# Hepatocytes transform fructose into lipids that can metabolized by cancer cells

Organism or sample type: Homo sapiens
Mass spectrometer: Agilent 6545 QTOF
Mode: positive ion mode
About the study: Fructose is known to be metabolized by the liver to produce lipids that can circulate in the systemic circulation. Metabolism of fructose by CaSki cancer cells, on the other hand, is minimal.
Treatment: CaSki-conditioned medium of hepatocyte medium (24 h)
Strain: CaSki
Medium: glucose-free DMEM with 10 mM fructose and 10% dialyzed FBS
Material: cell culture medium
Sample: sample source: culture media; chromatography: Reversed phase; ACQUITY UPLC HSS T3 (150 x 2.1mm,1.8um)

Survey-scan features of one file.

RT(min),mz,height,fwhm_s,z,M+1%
7.93,572.4,3.2e2,4,-,-
7.96,672.4,3.3e2,7,-,-
7.96,990.7,5.4e2,296,-,-
7.96,590.4,3.2e2,4,-,-
7.97,820.5,3.9e2,14,-,-
7.98,836.8,4.5e2,55,-,-
7.98,236.9,3.6e2,13,-,-
7.98,390.9,3.3e2,8,-,-
7.99,528.9,4.6e2,4,-,-
7.99,528.4,4.2e2,57,-,-
8.00,1100.8,2.5e2,4,-,-
8.01,588.8,3.6e2,10,-,-
8.06,228.2,3.9e2,4,-,-
8.08,455.5,5.7e2,8,-,-
8.08,660.5,2.9e2,3,-,-
8.09,1100.8,3.4e2,11,-,-
8.11,1320.7,2.6e2,3,-,-
8.13,257.3,4.0e2,24,-,-
8.13,820.5,3.4e2,3,-,-
8.16,452.4,5.3e2,19,-,-
8.16,572.4,4.1e2,13,-,-
8.16,236.9,3.9e2,9,-,-
8.19,660.8,4.5e2,53,-,-
8.20,776.5,2.7e2,4,-,-
8.22,1166.7,5.0e2,59,-,-
8.22,543.3,2.4e2,4,-,-
8.23,864.5,4.1e2,10,-,-
8.23,626.4,3.4e2,3,-,-
8.24,565.4,2.7e2,3,-,-
8.25,336.3,6.6e2,6,-,-
8.25,442.4,3.1e2,5,-,-
8.25,1342.7,2.6e2,5,-,-
8.26,236.9,3.6e2,5,-,-
8.27,496.4,3.6e2,4,-,-
8.27,820.5,2.6e2,4,-,-
8.28,214.9,4.0e2,31,-,-
8.30,456.8,4.0e2,7,-,-
8.30,390.9,3.3e2,7,-,-
8.30,786.8,3.3e2,6,-,-
8.30,564.6,2.8e2,4,-,-
